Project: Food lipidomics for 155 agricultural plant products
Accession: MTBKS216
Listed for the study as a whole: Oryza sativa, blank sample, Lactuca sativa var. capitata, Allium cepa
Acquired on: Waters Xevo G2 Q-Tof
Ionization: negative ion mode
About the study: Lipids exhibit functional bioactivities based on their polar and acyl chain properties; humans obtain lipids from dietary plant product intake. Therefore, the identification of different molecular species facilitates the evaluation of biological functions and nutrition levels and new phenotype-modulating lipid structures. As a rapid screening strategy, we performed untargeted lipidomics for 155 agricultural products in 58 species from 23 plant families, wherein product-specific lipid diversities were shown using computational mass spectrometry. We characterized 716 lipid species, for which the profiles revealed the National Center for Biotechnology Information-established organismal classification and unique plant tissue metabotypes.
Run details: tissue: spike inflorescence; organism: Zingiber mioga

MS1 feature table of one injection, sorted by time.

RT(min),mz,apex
1.98,532.3303,5.4e2
1.98,594.1395,3.8e2
2.00,556.3358,9.3e2
2.01,221.8427,6.1e2
2.03,951.6389,5.4e2
2.03,543.3401,4.2e2
2.03,107.0240,3.0e2
2.04,195.8100,1.1e3
2.04,522.3292,6.5e2
2.04,581.3699,5.8e2
2.04,587.2553,4.5e2
2.04,584.3704,4.4e2
2.04,546.3273,4.2e2
2.05,603.2601,3.5e2
2.05,144.8830,3.1e2
2.08,180.8383,8.8e2
2.08,566.3469,7.6e2
2.08,525.3820,7.4e2
2.08,577.2317,4.3e2
2.08,255.8266,4.3e2
2.08,509.2628,3.9e2
2.08,417.2896,3.0e2
2.09,384.2550,3.6e2
2.09,604.2560,3.0e2
2.12,195.8123,9.7e2
2.12,891.5963,8.4e2
2.12,335.2215,4.4e2
2.12,142.8807,4.1e2
2.14,298.2127,3.8e2
2.14,706.4162,3.6e2
2.14,221.8388,3.3e2
2.16,494.3057,6.7e2
2.16,563.2177,3.5e2
2.16,498.2031,3.4e2
2.18,446.3261,8.6e2
2.18,627.3630,5.9e2
2.18,529.3291,5.1e2
2.20,655.1455,9.2e2
2.22,569.3251,4.4e2
2.22,101.9317,4.8e2
2.22,634.1952,3.3e2
2.25,109.0411,6.9e2
2.25,669.1582,5.2e2
2.25,764.4869,4.2e2
2.25,116.9277,3.7e2
2.26,144.8810,4.7e2
2.26,554.3529,4.4e2
2.26,219.8464,1.1e3
2.26,878.4898,6.6e2
2.27,144.8777,4.0e2
2.27,722.4768,3.5e2
2.27,734.4428,3.0e2
2.29,851.4747,6.2e2
2.29,160.8427,3.6e2
2.29,225.7973,3.4e2
2.29,311.2184,3.1e2
2.29,159.9757,3.0e2
2.31,493.3110,4.5e2
2.31,144.9216,2.9e2
2.31,727.4157,2.9e2
2.32,448.2609,4.9e2
2.32,331.1849,4.6e2
2.32,624.1558,4.1e2
2.32,485.2854,3.0e2
2.34,444.3135,1.0e3
2.34,513.2178,7.3e2
2.34,570.3542,5.2e2
2.34,543.3516,4.4e2
2.34,603.2575,3.8e2
2.34,335.2279,3.4e2
2.34,577.2283,3.4e2
2.36,811.5621,9.0e2
2.36,623.1687,8.3e2
2.36,622.1760,6.3e2
2.36,668.4269,4.3e2
2.36,665.4137,3.8e2
2.36,735.4085,3.1e2
2.36,882.4934,2.8e2
2.39,180.8401,9.8e2
2.39,561.1045,5.3e2
2.39,535.3346,5.2e2
2.39,721.4404,2.6e2
2.41,513.3160,7.9e2
2.41,633.1877,4.1e2
2.41,107.0258,3.4e2
2.43,690.4367,5.3e2
2.43,257.8185,3.6e2
2.43,692.4373,8.8e2
2.43,701.4649,6.8e2
2.43,827.3984,5.0e2
2.43,669.3984,3.4e2
2.43,738.4375,3.0e2
2.44,144.9168,7.2e2
2.44,714.4283,4.9e2
2.44,707.4334,4.9e2
2.44,191.0215,2.8e2
2.44,817.4611,2.7e2
2.44,692.4482,8.5e2
2.44,651.4170,6.6e2
2.44,633.4185,6.5e2
2.44,671.4539,5.4e2
2.44,446.2722,4.6e2
2.44,829.4204,3.3e2
2.44,743.4243,2.7e2
2.44,634.4112,4.2e2
2.44,735.4349,3.4e2
2.44,439.3213,3.0e2
2.45,648.4338,4.8e2
2.45,722.4628,3.8e2
2.45,649.4154,1.1e3
2.45,199.8080,7.2e2
2.45,379.2111,3.2e2
2.46,384.2453,1.0e3
2.46,734.4226,9.5e2
2.46,718.4566,9.0e2
2.46,713.4133,4.9e2
2.46,666.4000,3.2e2
2.46,322.7211,3.2e2
2.46,750.4559,5.1e2
2.46,397.2176,4.0e2
2.46,136.0514,3.8e2
2.46,629.4463,3.7e2
2.47,635.1783,7.8e2
2.47,648.4221,6.9e2
2.47,663.4135,2.9e2
2.47,180.8412,1.1e3
2.47,730.4300,7.8e2
2.47,399.2411,3.0e2
2.47,109.0398,9.4e2
2.47,318.2160,8.5e2
2.47,610.3640,4.5e2
2.47,695.4666,4.2e2
2.47,444.3126,3.2e2
2.48,718.4495,1.1e3
2.48,696.4115,1.0e3
2.48,827.4124,8.6e2
2.48,674.4326,7.1e2
2.48,732.4412,5.9e2
2.48,665.4142,5.9e2
2.48,334.2139,4.7e2
2.48,310.2137,3.6e2
2.48,815.4356,3.3e2
2.49,697.4366,9.6e2
2.49,335.2226,5.0e2
2.49,159.9767,4.9e2
2.49,767.3470,4.1e2
2.49,634.4345,4.0e2
2.49,122.0370,3.6e2
2.49,675.4490,3.2e2
2.49,142.8812,2.9e2
2.49,221.8390,8.7e2
2.49,698.4235,8.3e2
2.49,651.4281,4.6e2
2.49,569.3738,3.2e2
2.50,668.4171,5.9e2
2.50,633.1893,3.2e2
2.50,701.4600,5.4e2
2.50,699.4393,4.1e2
2.50,221.8431,8.6e2
2.50,219.8452,8.6e2
2.50,793.4022,5.8e2
2.50,430.2958,4.6e2
2.51,717.4714,4.4e2
2.51,130.0450,3.2e2
2.51,719.4389,4.8e2
2.51,303.2317,4.7e2
2.51,703.4728,4.6e2
2.51,716.4387,4.4e2
2.51,652.4355,3.0e2
2.52,473.3529,8.4e2
2.52,397.2394,6.2e2
2.52,320.7202,4.4e2
2.52,811.4074,3.5e2
2.52,764.4859,3.3e2
2.52,630.4203,6.6e2
2.52,809.4183,3.8e2
2.52,793.4759,3.6e2
2.52,662.4421,3.2e2
2.53,730.4198,8.2e2
2.53,635.1862,5.4e2
2.53,704.4399,5.1e2
2.53,632.4253,4.9e2
2.53,714.4386,4.4e2
2.53,617.4115,6.2e2
2.53,322.7191,4.0e2
2.53,430.3008,2.9e2
2.53,286.7544,2.8e2
2.53,769.4637,4.1e2
2.54,692.4462,5.3e2
2.54,669.4272,5.0e2
2.54,777.4518,4.8e2
2.54,201.8020,4.1e2
2.55,398.2645,1.0e3
2.55,320.7113,5.0e2
2.55,475.2898,3.6e2
2.56,706.4627,8.5e2
2.56,573.1324,8.4e2
2.56,649.4208,8.1e2
2.56,221.8452,6.8e2
2.56,459.3349,6.0e2
